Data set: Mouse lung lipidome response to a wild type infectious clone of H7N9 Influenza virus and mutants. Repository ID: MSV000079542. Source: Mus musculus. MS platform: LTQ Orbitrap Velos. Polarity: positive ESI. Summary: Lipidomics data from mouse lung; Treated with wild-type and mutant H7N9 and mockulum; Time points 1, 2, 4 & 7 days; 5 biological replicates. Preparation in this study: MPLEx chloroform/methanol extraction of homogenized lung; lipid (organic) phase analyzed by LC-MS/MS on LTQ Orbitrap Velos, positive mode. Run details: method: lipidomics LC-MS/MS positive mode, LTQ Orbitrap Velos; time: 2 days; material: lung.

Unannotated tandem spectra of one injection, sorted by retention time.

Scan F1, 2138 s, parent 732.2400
Product m/z  Height (%)
184.029  100
184.818  7
207.044  5
208.033  5
223.062  12
224.146  3
225.097  10
267.066  4
281.068  16
283.052  4
297.252  16
298.182  7
299.126  7
316.955  4
341.055  6
342.990  4
355.086  27
356.172  13
357.199  22
371.117  32
372.114  20
373.203  39
429.130  46
430.120  26
431.105  67
445.178  41
446.146  31
447.128  69
465.235  6
521.129  12
590.872  3
653.236  11
669.110  54
671.408  4
714.781  10
715.628  4

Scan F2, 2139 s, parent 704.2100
Product m/z  Height (%)
184.027  44
224.992  9
240.296  9
280.952  7
298.091  8
299.301  6
309.279  8
317.048  6
355.064  12
365.214  8
371.127  21
372.116  7
373.097  8
429.074  8
430.221  9
431.071  60
445.189  19
446.222  40
447.131  45
465.176  10
509.103  8
519.305  9
521.384  8
563.543  25
564.348  7
595.901  8
607.701  7
612.443  7
616.647  6
623.517  8
642.757  9
653.101  7
668.302  13
669.155  100
685.778  8
686.639  28

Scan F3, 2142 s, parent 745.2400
Product m/z  Height (%)
183.978  38
185.182  9
195.132  9
382.406  11
406.359  10
447.494  11
489.920  17
531.470  11
535.857  9
540.972  13
550.178  13
557.770  9
559.747  12
561.570  20
580.354  41
602.536  10
604.648  18
621.463  18
630.624  11
646.580  17
647.545  29
651.538  11
653.519  11
671.411  16
682.833  31
683.929  11
685.549  100
686.662  74
700.749  19
701.525  10
709.679  12
716.009  20
716.725  10
726.971  74
727.679  91
728.792  27

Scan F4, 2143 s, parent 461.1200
Product m/z  Height (%)
102.899  29
110.852  34
140.174  33
255.121  72
287.055  35
341.305  100
373.900  32

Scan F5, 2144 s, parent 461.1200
Product m/z  Height (%)
99.131  5
113.146  5
141.044  19
151.098  6
153.914  8
155.117  7
167.013  5
237.111  7
238.072  7
239.116  9
251.215  5
255.239  9
289.086  31
302.995  9
307.147  5
311.321  6
321.158  9
341.327  9
345.391  5
357.187  5
361.252  6
363.324  6
370.139  6
380.150  5
387.219  11
398.298  10
401.037  5
403.233  9
405.282  20
415.365  13
416.290  31
419.260  10
429.134  74
433.317  5
443.356  100
444.270  11

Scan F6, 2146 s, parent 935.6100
Product m/z  Height (%)
479.136  12
519.978  11
551.223  11
571.327  11
591.613  14
602.480  15
606.148  12
627.430  10
629.421  13
630.405  15
651.375  10
656.218  14
672.699  14
675.619  40
678.142  10
680.979  11
748.542  25
763.993  12
794.633  24
797.554  17
814.394  12
816.518  26
817.562  22
847.599  35
849.433  13
850.619  43
855.396  16
873.597  78
875.738  10
877.693  21
878.574  43
899.740  18
905.853  11
917.791  73
919.083  11
935.621  100

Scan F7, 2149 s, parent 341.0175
Product m/z  Height (%)
91.057  1
95.086  1
109.102  2
285.009  2
285.279  1
324.987  37
341.018  100

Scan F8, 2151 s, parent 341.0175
Product m/z  Height (%)
109.108  3
111.021  6
123.105  7
137.073  10
151.115  9
163.153  6
164.923  8
181.099  4
182.183  3
193.076  6
197.234  7
209.109  10
215.161  6
227.051  4
229.187  4
235.216  10
253.198  18
263.283  9
265.178  7
266.144  4
267.187  12
269.255  13
281.115  37
283.024  23
285.267  24
295.265  25
296.176  9
297.083  10
298.331  5
299.218  42
305.288  21
322.279  18
323.327  100
324.254  13
324.972  73
325.995  55

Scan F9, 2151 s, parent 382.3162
Product m/z  Height (%)
90.984  3
92.116  3
94.061  3
99.055  4
103.075  100
114.875  3
116.965  3
120.025  3
127.154  3
282.153  4
312.856  3
382.316  15

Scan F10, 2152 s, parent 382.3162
Product m/z  Height (%)
103.041  100
175.051  56
285.261  2
298.330  2
319.288  2
322.178  4
323.265  4
336.415  6
337.255  30
338.268  2
346.294  4
347.293  4
364.278  25
365.296  9

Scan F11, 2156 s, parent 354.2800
Product m/z  Height (%)
103.034  100
175.051  64
267.003  17
309.230  5
336.378  10
337.197  34

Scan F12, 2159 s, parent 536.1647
Product m/z  Height (%)
147.066  5
149.045  62
167.055  11
221.084  13
223.063  9
225.042  5
239.094  6
281.051  83
299.062  100
326.965  8
341.018  10
344.976  28
355.070  3
359.028  15
415.036  39

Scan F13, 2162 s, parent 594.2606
Product m/z  Height (%)
357.112  4
399.061  8
429.182  19
447.079  28
486.932  2
488.499  27
489.191  100
531.563  3
549.481  4
576.385  7
577.408  3

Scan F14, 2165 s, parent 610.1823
Product m/z  Height (%)
149.045  18
167.055  4
221.084  28
225.043  3
239.095  15
266.999  6
281.051  16
285.010  37
299.062  21
344.976  5
355.070  100
400.985  12
415.037  10
418.996  8

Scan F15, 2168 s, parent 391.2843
Product m/z  Height (%)
113.068  37
148.961  100
166.978  21
260.998  24
277.951  2
279.096  99
279.826  2
373.286  5

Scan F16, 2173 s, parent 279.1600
Product m/z  Height (%)
109.148  4
148.995  20
167.056  5
173.114  2
204.996  100
205.910  2
216.148  2
219.195  3
221.097  3
223.197  5
233.200  2
235.186  2
237.148  3
243.060  5
261.258  32

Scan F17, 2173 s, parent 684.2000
Product m/z  Height (%)
149.045  30
167.056  6
221.084  36
223.063  7
225.043  30
239.095  17
264.270  3
265.271  2
267.001  3
281.051  13
285.009  20
295.104  3
299.062  18
341.018  65
355.069  64
359.028  100
400.984  12
415.033  3
418.993  8
429.088  38
475.006  6
489.054  2
583.250  2

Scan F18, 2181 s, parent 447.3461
Product m/z  Height (%)
109.100  5
149.023  42
149.045  15
151.042  4
161.095  3
161.201  4
163.060  22
165.057  8
181.070  5
209.015  3
238.146  3
296.785  4
324.982  5
326.983  7
341.017  8
342.017  9
343.015  57
344.994  7
349.001  4
354.873  3
359.006  28
360.029  14
361.026  100

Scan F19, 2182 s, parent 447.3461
Product m/z  Height (%)
99.084  14
141.071  68
148.951  6
289.050  100
289.993  3
307.130  28
341.128  4
341.980  5
342.936  21
344.178  3
356.986  3
359.245  2
384.335  5
387.196  3
389.172  3
391.101  3
401.465  6
402.225  3
405.291  2
411.443  2
429.231  21
430.159  15
431.040  69
431.976  2

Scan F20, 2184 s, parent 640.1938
Product m/z  Height (%)
281.005  100
281.711  6
283.279  5
297.012  56
298.950  34
312.270  5
341.140  3
355.009  58
355.747  4
371.071  67
372.394  7
373.065  17
400.940  3
431.168  3
445.157  10
455.284  10
475.081  5
477.440  4
489.048  4
503.082  9
519.330  3
535.075  50
536.047  3
559.627  4
563.307  5
576.391  6
577.350  13
579.345  3
581.456  4
582.313  14
583.292  44
584.321  14
595.010  99
621.657  8
622.429  22
623.318  7

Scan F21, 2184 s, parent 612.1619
Product m/z  Height (%)
91.053  4
110.966  4
143.154  3
149.045  24
151.042  5
167.054  6
181.055  3
221.084  30
222.083  7
223.078  9
225.044  4
239.095  12
239.982  4
241.093  6
267.000  6
268.997  5
281.051  20
282.051  5
283.048  11
285.009  25
286.009  8
287.007  18
299.062  20
300.060  6
301.059  14
344.974  4
345.973  4
355.070  68
356.071  34
357.068  100
401.982  5
402.984  12
417.036  8
420.997  8
478.325  3

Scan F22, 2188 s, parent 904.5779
Product m/z  Height (%)
282.979  18
286.987  15
341.410  9
545.333  7
556.617  6
575.755  12
598.510  9
599.569  59
605.784  15
620.224  5
623.492  17
631.516  6
644.542  15
645.523  67
646.348  6
675.690  7
702.353  7
719.618  19
763.527  8
765.375  6
774.605  10
784.506  8
792.294  9
816.493  100
817.506  62
818.553  21
836.497  7
843.343  7
844.734  11
845.731  7
859.478  9
870.464  7
872.588  9
873.631  31
886.593  66
887.676  31

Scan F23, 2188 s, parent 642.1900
Product m/z  Height (%)
237.158  8
281.003  41
282.074  28
283.083  64
297.006  43
298.089  24
299.105  71
300.042  10
301.032  23
341.302  20
355.148  29
356.117  25
357.081  46
371.057  28
372.093  16
373.103  48
375.130  11
448.288  9
476.985  9
497.417  8
502.934  10
505.299  8
524.482  12
537.058  38
538.319  9
561.677  8
578.601  19
579.428  38
581.512  11
584.206  15
585.387  9
595.731  13
596.993  100
597.678  10
623.618  46
624.544  35

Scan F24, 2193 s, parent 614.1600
Product m/z  Height (%)
171.148  2
195.047  2
281.001  20
282.041  8
283.050  16
297.076  16
298.116  11
298.997  26
300.043  4
301.026  8
354.926  10
355.989  9
356.979  26
358.029  10
359.072  12
371.093  10
372.063  7
373.073  20
374.165  2
375.086  3
415.330  3
451.464  2
482.381  3
515.542  2
533.432  4
551.438  4
553.359  3
555.676  3
569.422  4
579.469  4
595.675  14
596.492  27
597.136  100
597.877  2

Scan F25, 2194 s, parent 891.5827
Product m/z  Height (%)
362.301  19
385.336  11
387.366  27
425.281  14
437.362  11
475.270  12
489.299  29
505.364  29
507.500  21
586.596  16
592.489  22
607.299  28
617.517  16
622.564  11
628.390  19
631.624  15
646.379  22
647.680  12
652.733  26
678.568  12
702.272  17
706.674  82
759.423  24
765.141  14
772.475  15
786.692  13
803.678  71
804.546  59
805.456  44
815.523  12
828.584  80
835.895  13
860.601  13
873.029  14
873.710  100
874.777  37

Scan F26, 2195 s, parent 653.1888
Product m/z  Height (%)
184.049  15
185.125  12
194.978  10
212.142  11
267.234  11
341.321  14
342.307  9
369.140  13
391.185  8
415.115  9
447.235  60
465.378  8
468.301  14
495.098  11
512.436  12
515.385  10
523.338  9
559.557  12
563.026  9
572.946  10
577.544  18
581.135  14
589.464  15
590.467  25
593.114  14
594.383  9
595.440  17
596.440  9
597.274  38
605.516  10
608.459  26
617.648  7
634.639  26
635.471  100
636.424  34
637.207  18

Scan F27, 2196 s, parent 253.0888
Product m/z  Height (%)
111.080  4
121.151  2
123.117  7
127.170  3
136.951  4
138.000  3
139.110  4
141.051  3
143.073  7
153.148  3
161.027  3
163.117  3
169.031  9
175.222  4
177.099  3
179.171  6
183.132  2
193.097  24
195.070  75
197.229  8
197.926  4
207.229  12
208.128  7
209.256  3
210.175  6
211.038  100
217.274  10
225.057  7
235.179  98
236.101  6

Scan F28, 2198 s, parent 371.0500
Product m/z  Height (%)
110.995  5
129.053  12
147.000  12
161.086  3
195.010  18
203.062  2
241.128  11
259.157  37
268.830  4
283.174  3
295.009  9
311.041  9
312.232  2
313.058  3
325.329  4
326.298  6
328.971  93
329.882  3
353.160  20
354.202  4
355.081  100

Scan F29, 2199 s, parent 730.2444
Product m/z  Height (%)
149.040  4
151.112  5
184.073  100
195.002  6
234.197  3
244.721  4
277.216  36
355.071  9
359.024  6
412.375  3
589.483  42
657.591  3

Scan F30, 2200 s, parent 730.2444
Product m/z  Height (%)
184.008  13
206.971  5
223.070  13
267.022  4
281.058  16
297.007  15
315.181  2
341.038  6
355.042  45
356.087  3
371.086  50
429.082  84
434.261  2
445.104  100
445.932  2
462.974  5
490.045  2
519.172  16
545.493  5
589.536  100
613.471  2
631.505  3
632.582  2
666.581  5
667.206  28
670.566  5
671.615  3
685.392  4
711.592  3
712.479  5
713.441  4

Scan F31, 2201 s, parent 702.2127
Product m/z  Height (%)
184.033  15
339.321  8
357.305  9
364.247  16
371.146  25
390.371  12
429.185  16
445.198  48
446.067  11
452.071  6
463.257  10
503.329  9
507.011  18
517.540  12
524.355  16
530.403  7
566.362  7
570.428  6
586.604  8
596.391  8
602.456  8
603.716  7
621.572  8
626.599  29
639.616  18
642.253  7
643.331  10
644.656  21
645.911  11
656.538  10
657.586  8
666.982  38
683.748  27
684.598  100
685.442  43
690.485  7

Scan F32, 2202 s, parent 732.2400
Product m/z  Height (%)
184.008  100
184.842  3
207.054  2
223.001  4
281.100  5
297.102  2
299.052  3
341.157  2
355.074  8
356.112  5
357.073  9
371.161  8
372.140  3
373.130  9
429.201  7
430.161  3
431.220  14
445.165  10
446.280  8
447.124  23
496.450  2
521.289  4
547.522  2
590.626  4
591.488  8
653.247  2
669.130  12
713.610  3
714.720  7
715.770  4

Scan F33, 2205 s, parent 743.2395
Product m/z  Height (%)
311.353  3
381.393  3
392.349  2
397.399  2
415.197  3
431.301  13
433.251  100
434.261  2
459.318  4
476.147  2
479.310  3
524.694  3
548.631  2
549.458  3
602.683  6
632.440  3
639.549  2
645.534  14
667.299  3
680.432  5
683.753  10
684.538  9
686.773  2
687.670  5
698.540  6
699.325  6
708.496  2
725.398  26
726.294  4

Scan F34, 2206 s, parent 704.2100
Product m/z  Height (%)
184.043  80
184.850  8
282.752  12
290.202  9
364.365  8
401.484  8
445.266  13
448.525  9
486.373  8
500.246  8
506.353  10
519.520  24
529.372  8
530.494  9
549.400  8
563.678  33
574.314  12
590.378  11
605.576  12
616.541  9
617.516  8
620.493  8
631.402  17
641.545  13
643.470  10
644.451  11
646.765  23
648.352  29
657.704  10
668.588  22
669.317  30
674.460  12
675.991  8
686.456  100
687.392  27
696.265  12

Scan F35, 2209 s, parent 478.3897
Product m/z  Height (%)
92.105  26
97.065  27
100.112  100
123.080  38
149.023  75
169.086  31
182.067  33
184.073  49
193.990  29
242.275  38
296.994  27
322.109  27
434.836  27
478.396  96

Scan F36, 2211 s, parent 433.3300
Product m/z  Height (%)
99.075  10
126.146  4
127.020  76
141.026  51
148.962  11
167.047  11
208.913  11
210.860  13
238.902  7
261.186  5
269.000  3
275.077  79
279.096  3
289.085  74
293.091  94
307.134  68
313.193  5
318.883  20
320.889  100
321.998  9
322.855  79
323.839  8
343.138  5
344.047  6
345.014  15
363.070  4
370.215  6
373.244  6
375.236  3
377.091  19
387.230  5
388.270  5
415.340  33
416.288  12
417.308  5
433.328  24

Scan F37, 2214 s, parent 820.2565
Product m/z  Height (%)
183.972  12
237.022  45
266.919  18
281.001  10
311.120  13
341.063  6
355.022  100
371.050  85
373.121  5
387.111  5
429.116  36
433.124  8
434.208  14
435.222  14
445.054  30
447.103  5
457.274  14
458.281  7
483.244  18
484.347  5
503.075  39
535.141  11
624.649  6
634.699  8
635.636  25
678.563  5
679.583  7
741.184  5
757.155  14
760.927  7
761.591  40
777.603  10
788.653  5
801.623  19
802.578  34
803.582  6

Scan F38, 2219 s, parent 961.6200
Product m/z  Height (%)
219.257  44
263.176  19
339.290  16
365.386  15
465.364  18
494.265  34
512.419  19
522.391  21
578.389  28
579.141  22
594.509  20
596.703  20
627.687  18
674.353  29
685.748  17
712.590  28
730.590  21
766.520  18
786.514  35
793.435  16
803.675  49
815.552  20
821.811  42
839.347  25
841.400  44
848.192  27
849.810  22
874.320  77
876.316  28
898.656  33
900.232  22
901.823  55
903.594  74
925.710  27
935.025  31
943.630  100

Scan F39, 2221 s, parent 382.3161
Product m/z  Height (%)
95.086  5
103.075  100
109.102  5
116.106  6
119.070  5
123.081  4
127.127  3
143.852  3
162.036  4
247.728  4
255.860  4
264.830  3
291.008  4
300.930  4
334.078  3
349.870  4
364.222  3
364.239  3
382.313  10

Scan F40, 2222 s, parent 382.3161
Product m/z  Height (%)
103.041  100
175.146  57
184.178  2
319.165  4
322.117  6
325.135  5
327.056  2
336.292  6
337.228  24
346.355  5
347.293  3
364.307  21
365.248  12
